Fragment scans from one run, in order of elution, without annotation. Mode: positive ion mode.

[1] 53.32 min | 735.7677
mass/charge;INTENSITY
124.9996;58
184.0729;1000
185.0765;247
186.0772;133

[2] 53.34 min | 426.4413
mass/charge;INTENSITY
369.3808;45
391.4430;89
409.4743;1000

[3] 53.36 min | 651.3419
mass/charge;INTENSITY
295.3321;558
322.0853;294
594.5117;61
595.5795;68
632.8839;104
634.2978;1000

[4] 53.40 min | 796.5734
mass/charge;INTENSITY
184.0070;1000
185.0084;262
186.1016;108
604.7568;67
737.5430;62
778.6842;78

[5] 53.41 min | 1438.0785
mass/charge;INTENSITY
706.6651;1000
707.6434;88
720.6555;138
730.6866;66
731.9320;144
732.6678;988
746.6838;150
889.7196;69
915.7643;68
1379.1964;56

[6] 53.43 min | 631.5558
mass/charge;INTENSITY
268.2633;136
271.2992;96
289.2946;116
342.3898;138
343.3789;105
345.4050;286
346.3360;538
347.3473;495
557.6955;155
571.6910;105
573.6884;159
575.6467;181
613.7059;1000
614.7029;111

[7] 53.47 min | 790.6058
mass/charge;INTENSITY
184.0444;131
603.6509;90
604.6777;126
605.6536;1000
649.6295;582
732.6602;69

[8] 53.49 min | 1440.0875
mass/charge;INTENSITY
706.6862;681
707.6956;868
708.6686;225
720.6942;99
721.7294;112
732.7268;750
733.7017;1000
734.6768;306
746.7225;105
747.7344;146
890.8147;42
916.7672;64
1380.2642;68
1381.2156;53

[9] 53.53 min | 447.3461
mass/charge;INTENSITY
85.1213;116
99.1036;110
141.1091;583
149.0212;47
289.1492;1000
307.2390;291
429.4850;48
431.1353;86

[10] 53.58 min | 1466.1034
mass/charge;INTENSITY
732.6938;829
733.6545;1000
734.6343;243
746.6560;118
747.6683;139
748.6532;43
915.7249;42
916.7306;61

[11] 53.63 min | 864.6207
mass/charge;INTENSITY
540.5912;265
679.6814;129
732.6783;229
733.6927;1000

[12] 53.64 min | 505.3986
mass/charge;INTENSITY
221.1606;44
281.2221;49
417.2362;57
418.4890;47
445.4714;57
447.5030;57
449.3201;269
459.5573;65
469.4637;67
475.5141;578
477.5554;58
487.5360;1000
488.5265;141
496.7721;74

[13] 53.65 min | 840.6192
mass/charge;INTENSITY
653.6715;82
654.7125;144
655.6696;1000
699.7155;112
781.4905;45

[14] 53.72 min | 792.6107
mass/charge;INTENSITY
146.9813;152
184.0728;1000
185.0764;54
587.5002;68
609.4833;269
651.5229;40
733.4761;160

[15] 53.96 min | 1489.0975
mass/charge;INTENSITY
732.6687;1000
733.6493;240
734.7415;64
746.6988;139
756.6655;217
757.7690;301
758.7068;921
771.6829;48
772.7031;131
783.6768;59
915.7689;59
941.8695;53
1431.1935;62

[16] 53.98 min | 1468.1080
mass/charge;INTENSITY
124.9997;47
184.0730;1000
185.0766;206
186.0773;101

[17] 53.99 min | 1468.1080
mass/charge;INTENSITY
732.7257;417
733.7197;884
734.6815;1000
735.6649;531
736.6553;105
746.6874;59
747.6964;130
748.6853;156
749.7218;82
916.7727;43
917.8231;69
1408.3225;67

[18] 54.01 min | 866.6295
mass/charge;INTENSITY
611.6901;53
681.6592;241
733.7124;123
734.6747;451
735.6455;1000
736.5447;50
807.6738;76
808.7841;102
848.7812;165
849.6810;73

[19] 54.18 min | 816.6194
mass/charge;INTENSITY
184.0707;81
629.6751;125
630.6969;182
631.6744;1000
675.7224;50
757.5536;215
798.8961;45

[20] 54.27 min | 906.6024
mass/charge;INTENSITY
341.1143;156
355.1296;391
356.1910;152
429.1231;566
430.1212;225
650.6483;280
651.8101;1000
761.8029;151
789.9269;144
846.6813;290
847.8561;148
870.8364;236
888.8358;938
889.8136;210

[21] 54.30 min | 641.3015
mass/charge;INTENSITY
267.2603;673
340.0154;265
623.6248;316
624.3639;1000

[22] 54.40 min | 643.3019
mass/charge;INTENSITY
267.2782;304
268.2847;95
342.0670;123
624.5407;71
626.2239;1000

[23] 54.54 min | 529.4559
mass/charge;INTENSITY
203.1487;177
249.1920;154
283.2924;293
352.8354;178
356.3961;424
362.0571;255
403.3898;223
468.7007;207
470.7830;184
473.4572;945
485.8023;272
487.5764;362
510.7108;1000
512.5323;794

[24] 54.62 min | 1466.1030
mass/charge;INTENSITY
706.6845;73
707.6747;99
732.6776;812
733.6591;1000
734.6499;274
746.6948;122
747.7003;160
748.7256;44
758.6871;80
759.7094;125
915.8010;44
916.7592;59
1407.2925;43

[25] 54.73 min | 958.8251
mass/charge;INTENSITY
255.2797;93
307.2608;129
308.3538;262
309.3148;133
605.7182;136
652.9136;106
772.7418;320
773.7561;181
912.7386;97
923.0073;115
925.0853;88
927.0392;154
940.8544;1000
941.9463;450

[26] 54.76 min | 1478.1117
mass/charge;INTENSITY
719.7999;48
720.7023;887
732.7627;91
734.6980;101
746.7015;66
758.6859;1000
759.6628;61
772.7156;149
903.8148;49
941.7637;81
942.7954;43
1419.2738;59

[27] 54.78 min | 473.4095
mass/charge;INTENSITY
132.0627;248
134.9692;329
135.9878;119
136.9747;108
247.1269;221
248.1727;202
249.1341;177
342.4007;513
360.4050;742
361.3053;1000
417.2895;261
455.5048;147

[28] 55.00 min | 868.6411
mass/charge;INTENSITY
91.0735;44
106.8875;56
118.0003;41
184.0728;1000
227.1985;52
233.0687;246
234.0743;51
246.0882;783
255.2326;49
308.2652;73
570.3616;46

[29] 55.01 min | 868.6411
mass/charge;INTENSITY
246.1925;356
308.3606;138
605.7270;125
613.8176;407
681.9138;140
682.7413;372
683.7590;1000
685.6538;138
727.8545;165
809.7701;474
810.8774;571
836.6031;365
850.9490;505
851.7772;294

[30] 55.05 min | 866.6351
mass/charge;INTENSITY
681.7837;726
725.6761;112
734.8076;95
735.7014;145
808.7308;1000
848.6943;68

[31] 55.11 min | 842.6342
mass/charge;INTENSITY
655.6570;130
656.7120;206
657.7083;1000
783.6433;125
784.7202;55
824.8357;55

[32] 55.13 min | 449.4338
mass/charge;INTENSITY
225.2133;159
239.2249;188
253.2211;198
267.2355;233
281.2674;281
295.2704;253
309.3073;308
323.3239;287
337.3481;209
351.3745;206
365.3954;282
379.4048;197
393.4676;138
431.4806;1000

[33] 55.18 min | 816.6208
mass/charge;INTENSITY
184.0399;45
629.7523;65
630.7528;79
631.6827;1000
675.6881;409
757.7399;62
758.7655;118

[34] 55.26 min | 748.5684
mass/charge;INTENSITY
184.0612;614
185.0544;160
186.0049;53
359.3050;270
388.3253;135
390.3118;1000
730.6205;211

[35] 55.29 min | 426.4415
mass/charge;INTENSITY
102.0911;482
106.8855;346
110.9710;300
182.0606;313
190.1296;456
251.2236;369
259.2055;801
300.3255;735
320.3173;331
335.1691;428
338.3492;354
345.8392;392
347.2057;336
396.4215;1000

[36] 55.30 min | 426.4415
mass/charge;INTENSITY
118.9884;42
155.0623;53
259.2518;716
338.4177;77
342.3963;46
370.4441;294
391.4058;237
402.7961;41
408.4816;1000
409.4592;893

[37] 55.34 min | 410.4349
mass/charge;INTENSITY
88.0594;41
102.1333;70
123.1529;102
137.1590;102
151.1833;62
158.1653;44
312.3297;70
341.2115;353
367.3337;101
378.7469;42
391.4784;502
392.4808;1000

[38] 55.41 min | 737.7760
mass/charge;INTENSITY
162.9551;64
184.0730;1000
185.0764;207
186.0771;103
368.3878;120
369.3914;245
370.3937;115
387.2884;43
388.2946;46

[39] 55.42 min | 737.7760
mass/charge;INTENSITY
350.2292;55
368.4262;534
369.4047;1000
370.4017;510
719.7155;52

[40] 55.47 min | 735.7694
mass/charge;INTENSITY
184.0730;572
185.0768;68
186.0771;65
368.3881;1000
369.3912;979
387.2903;62

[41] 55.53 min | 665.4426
mass/charge;INTENSITY
105.0731;53
119.0743;54
184.0728;1000
185.0766;166
203.8760;49
237.2870;53
270.0365;52
291.8030;47
309.2782;113
353.2027;52
395.0366;53
497.2693;105
642.7109;54
665.4351;70

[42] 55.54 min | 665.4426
mass/charge;INTENSITY
184.0017;245
371.2114;57
524.4609;87
552.6015;58
604.8282;79
607.0318;61
607.6847;247
608.5135;450
609.5677;1000
629.5836;92
630.6369;201
646.7556;324
647.7386;500
648.6721;249

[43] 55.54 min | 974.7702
mass/charge;INTENSITY
281.2463;75
282.2516;57
309.2774;93
310.2810;59
368.3874;72
439.2026;333
495.2646;1000
551.3273;469
607.3890;71

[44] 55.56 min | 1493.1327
mass/charge;INTENSITY
746.7076;1000
747.6774;445
760.6998;169
761.7115;72
929.7565;62

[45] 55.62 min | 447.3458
mass/charge;INTENSITY
85.0792;110
99.0853;94
141.0933;570
148.9985;53
289.1417;1000
307.1747;305
429.4723;73
431.0892;81

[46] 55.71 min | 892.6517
mass/charge;INTENSITY
95.0857;57
106.8882;43
184.0727;1000
185.0763;88
215.0044;60
227.2002;155
255.2308;111
418.8182;49
672.1562;47
709.4080;132
731.9724;46

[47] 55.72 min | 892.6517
mass/charge;INTENSITY
549.7197;75
550.7618;144
637.7235;131
707.7180;857
746.7279;165
747.8081;586
760.8164;191
761.7498;525
833.6329;81
834.7990;332
857.8533;106
860.7494;93
874.7795;1000
875.8192;188

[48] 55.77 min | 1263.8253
mass/charge;INTENSITY
407.6523;282
614.8132;318
653.4529;297
656.5896;266
689.2610;334
919.8196;417
955.3474;591
956.5852;817
972.2461;423
997.9811;406
1072.9454;241
1205.8334;511
1246.1863;1000
1249.6851;446

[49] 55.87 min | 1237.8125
mass/charge;INTENSITY
309.3667;375
796.8568;401
929.9028;393
930.9926;337
1034.9163;403
1108.9865;428
1123.3218;363
1148.2056;355
1161.2887;397
1164.2750;361
1192.0170;395
1206.0806;1000
1220.3025;446
1221.0436;364

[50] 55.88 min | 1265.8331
mass/charge;INTENSITY
90.9264;65
106.8882;70
256.9149;69
309.2785;1000
310.2815;452
332.7792;61
442.6530;67
497.7987;71
518.8434;66
939.5999;65
1021.4780;63
1059.4141;64
1159.6366;135
1262.0936;84

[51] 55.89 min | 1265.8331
mass/charge;INTENSITY
309.3837;1000
310.3364;405
335.2925;56
613.5731;47
631.6949;55
684.6031;43
796.1929;50
904.5403;75
1094.3411;62
1148.7031;48
1158.3900;95
1233.9775;70
1248.1370;216
1249.2404;153

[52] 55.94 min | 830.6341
mass/charge;INTENSITY
146.9815;616
184.0730;399
625.5178;185
647.4998;1000
771.4905;133

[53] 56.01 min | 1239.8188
mass/charge;INTENSITY
281.2918;330
382.4025;273
632.5311;277
677.6979;332
716.6573;444
810.7191;485
837.8702;264
875.0616;256
885.1293;326
1039.8807;441
1180.0734;497
1205.5741;588
1219.9502;263
1222.1953;1000

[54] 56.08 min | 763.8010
mass/charge;INTENSITY
184.0728;1000
185.0766;177
186.0772;48
382.4034;549
388.2911;43

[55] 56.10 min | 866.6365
mass/charge;INTENSITY
478.4763;45
505.3884;63
609.5972;47
610.6808;108
611.6769;248
680.9852;43
681.7012;1000
725.7104;58
735.7964;114
808.8257;78
848.7200;153

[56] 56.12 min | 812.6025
mass/charge;INTENSITY
184.0322;1000
184.9938;272
186.0370;100
207.9447;53
605.6624;49
627.6359;92
714.6700;48
725.5718;72
753.5725;146

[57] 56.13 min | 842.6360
mass/charge;INTENSITY
95.0856;87
106.8844;85
121.1004;62
133.0849;71
184.0728;1000
196.9276;59
227.1992;160
283.2657;70
357.8354;63
415.3204;82
657.5763;131
659.4915;151
701.5503;84
842.6450;67

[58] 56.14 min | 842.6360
mass/charge;INTENSITY
184.1161;44
255.2647;42
283.3116;40
655.7310;71
656.6759;127
657.6700;1000
658.6163;44
701.6755;858
783.5934;182
784.7179;119
824.8984;71

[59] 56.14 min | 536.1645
mass/charge;INTENSITY
149.0447;538
167.0552;166
221.0839;115
223.0632;105
225.0425;47
239.0944;70
281.0508;623
299.0613;1000
326.9651;56
341.0174;93
344.9759;253
359.0282;167
415.0360;424

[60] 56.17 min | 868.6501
mass/charge;INTENSITY
95.0854;135
109.1009;68
123.1170;62
135.1168;40
184.0730;560
246.0874;59
262.0827;201
307.2625;1000

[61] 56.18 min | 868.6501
mass/charge;INTENSITY
262.1173;92
307.3159;1000
337.3533;50
613.6873;82
682.7627;58
683.8715;479
685.6747;50
727.7789;180
808.9774;103
809.7775;233
810.9037;213
819.8271;71
850.9320;261
851.7839;96

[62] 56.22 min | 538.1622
mass/charge;INTENSITY
149.0445;662
151.0413;179
167.0550;182
281.0506;528
282.0509;235
283.0477;582
299.0610;850
300.0616;379
301.0581;1000
346.9732;167
361.0250;208
416.0357;169
417.0339;994
505.1043;276

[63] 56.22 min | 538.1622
mass/charge;INTENSITY
281.0857;78
282.1026;42
283.0875;101
505.1525;371
520.3671;105
521.2161;1000

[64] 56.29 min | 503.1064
mass/charge;INTENSITY
147.0655;58
149.0447;1000
167.0552;284
221.0839;173
239.0945;110
281.0508;460
299.0614;779
326.9652;96
341.0174;111
344.9759;465
359.0281;190
415.0361;307

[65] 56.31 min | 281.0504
mass/charge;INTENSITY
149.0905;113
150.0843;81
166.1041;76
179.2071;67
181.1423;100
205.0607;229
206.1104;211
207.1683;427
221.2403;114
235.2991;264
237.2414;99
239.2810;77
263.2013;1000
265.0849;74

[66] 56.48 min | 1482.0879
mass/charge;INTENSITY
734.7001;797
735.7318;856
736.6814;207
746.7114;747
747.6920;1000
748.7280;455
749.7125;171
760.8005;115
761.8059;198
766.7332;58
918.8756;63
929.8539;62
930.7795;63
1422.4653;61

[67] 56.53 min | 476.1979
mass/charge;INTENSITY
97.1012;55
109.1009;58
123.1166;81
147.0657;52
149.0446;861
167.0549;212
207.0314;67
221.0837;709
225.0423;1000
239.0942;490
281.0505;279
285.0089;59
295.1022;159
299.0612;519

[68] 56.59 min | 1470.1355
mass/charge;INTENSITY
734.7421;896
735.7131;1000
736.7047;245
748.7144;122
749.7172;164
917.7937;53
918.7524;68
1410.3190;49

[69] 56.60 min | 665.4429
mass/charge;INTENSITY
184.1187;129
283.2568;76
309.3249;1000
535.5142;216
536.5790;175
553.5526;55
607.9865;100
608.5922;209
609.5349;786
610.5014;54
630.7893;209
646.8629;166
647.7454;411
648.6923;144

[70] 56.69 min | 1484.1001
mass/charge;INTENSITY
613.6610;50
718.6749;79
730.6086;50
735.0789;81
735.9800;100
736.9357;113
737.7412;66
747.7418;161
748.7734;121
749.7894;119
760.6855;1000
763.7279;51
766.7997;56
768.7620;110

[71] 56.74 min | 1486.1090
mass/charge;INTENSITY
718.7325;621
732.7803;168
734.7913;87
736.5638;57
760.7053;721
761.7154;1000
762.7418;665
766.8460;71
768.7261;958
770.1352;88
782.7191;98
794.8705;53
1164.3706;47
1427.5485;50

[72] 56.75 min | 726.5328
mass/charge;INTENSITY
91.0542;299
93.0698;249
95.0856;337
119.0854;423
129.0545;337
133.1008;264
203.1788;277
266.2833;373
267.2871;379
361.2728;534
362.2766;1000
363.2797;697
364.2604;311
365.2639;405

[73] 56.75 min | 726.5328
mass/charge;INTENSITY
361.3181;208
362.3315;324
363.3148;176
364.3086;742
365.2957;1000
366.2974;469
707.7183;177
708.6467;434

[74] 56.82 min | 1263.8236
mass/charge;INTENSITY
502.7258;317
615.0975;297
759.1414;235
836.8505;265
852.1902;219
884.6909;595
926.0074;234
970.9235;425
972.0826;788
972.9949;1000
982.8822;407
1194.4763;266
1220.1318;254
1246.2542;633

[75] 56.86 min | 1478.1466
mass/charge;INTENSITY
716.7124;46
717.7853;84
718.7323;1000
732.7384;93
734.7552;47
744.7917;86
760.7102;742
761.6929;73
774.7664;153
943.8146;102
1419.4113;48

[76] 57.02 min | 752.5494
mass/charge;INTENSITY
361.3806;101
362.3297;134
364.3441;679
365.3091;1000
366.2859;426
387.3610;171
388.3351;468
389.3223;349
390.3967;423
391.3399;593
392.4009;406
611.6146;184
693.6587;101
734.6323;817

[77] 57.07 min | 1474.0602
mass/charge;INTENSITY
361.3351;55
364.3680;268
387.3991;81
390.3639;85
583.6588;55
609.7555;109
706.7386;43
724.5933;448
732.6321;51
750.6716;1000
782.7676;45
946.9686;46
973.0112;223

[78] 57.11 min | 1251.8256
mass/charge;INTENSITY
362.2695;199
645.5646;414
760.8737;294
761.9897;450
762.8380;228
844.8718;234
847.6277;196
945.6996;328
1109.4672;262
1160.5654;405
1192.8073;292
1220.3038;183
1221.2644;229
1234.4730;1000

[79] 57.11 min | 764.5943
mass/charge;INTENSITY
184.0729;1000
185.0765;423
186.0772;434
187.0806;104

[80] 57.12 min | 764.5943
mass/charge;INTENSITY
184.0589;1000
185.0660;551
186.0401;471
187.0376;146
623.7297;52
705.7446;47

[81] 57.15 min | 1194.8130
mass/charge;INTENSITY
563.3854;157
619.3468;228
675.4486;430
728.5608;88
729.4655;554
731.5146;565
785.2794;1000
787.6262;110
840.0673;71
841.3625;971
843.6108;98
897.4120;552
899.7368;113
953.4797;168

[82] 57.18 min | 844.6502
mass/charge;INTENSITY
184.1386;128
657.8162;93
659.7399;359
661.7441;48
703.7012;1000
784.8914;145
785.6497;337
786.8315;516
826.8967;154
827.9692;62

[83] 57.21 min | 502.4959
mass/charge;INTENSITY
236.2396;65
256.3134;46
264.3217;1000
376.4097;146

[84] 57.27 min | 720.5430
mass/charge;INTENSITY
184.0374;574
185.0151;62
577.5717;86
578.6370;220
579.6180;1000

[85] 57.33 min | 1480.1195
mass/charge;INTENSITY
577.6931;160
718.7632;520
719.6660;812
720.6959;507
732.7896;167
733.8184;125
734.7971;126
746.6953;146
760.6767;1000
761.6761;770
762.6401;411
774.7947;130
775.7673;130
945.0347;72

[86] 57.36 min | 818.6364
mass/charge;INTENSITY
184.1173;618
255.2491;50
552.5914;48
633.7891;179
677.6951;1000
759.8219;132
760.7405;312
800.7605;57

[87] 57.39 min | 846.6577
mass/charge;INTENSITY
184.0467;48
281.2865;73
282.3069;65
309.2815;95
591.6600;1000
661.7330;436
705.7003;195
761.7627;66
786.6404;51
787.7184;396
788.7120;186
814.7240;47
828.8381;170

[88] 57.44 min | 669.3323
mass/charge;INTENSITY
277.2875;85
295.3062;807
340.0325;249
650.9729;112
652.2833;1000

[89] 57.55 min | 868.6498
mass/charge;INTENSITY
121.1005;95
184.0727;1000
227.1990;100
243.2111;120
246.0878;537
260.1082;58
305.2493;69
307.2626;268
309.2782;393
482.3352;78
504.3419;260
682.3510;67
683.5970;111
685.4133;186

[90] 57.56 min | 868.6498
mass/charge;INTENSITY
246.1234;48
309.3094;98
482.5372;47
504.4859;65
613.7953;118
683.7120;1000
727.8008;114
737.7483;48
808.7640;70
809.5625;59
810.6855;183
850.7205;209
851.8561;45

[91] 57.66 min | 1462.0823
mass/charge;INTENSITY
184.0736;133
265.2548;106
308.0672;85
355.7888;51
433.9672;43
523.3149;45
570.2952;51
577.5170;1000
603.5320;991
1159.4397;69
1262.7291;41
1268.9136;78
1351.7290;48

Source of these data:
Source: Homo sapiens
MS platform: LTQ Orbitrap Velos
Material: primary lung fibroblasts
Time: 24 h
Treatment: mock infection (control)
Method: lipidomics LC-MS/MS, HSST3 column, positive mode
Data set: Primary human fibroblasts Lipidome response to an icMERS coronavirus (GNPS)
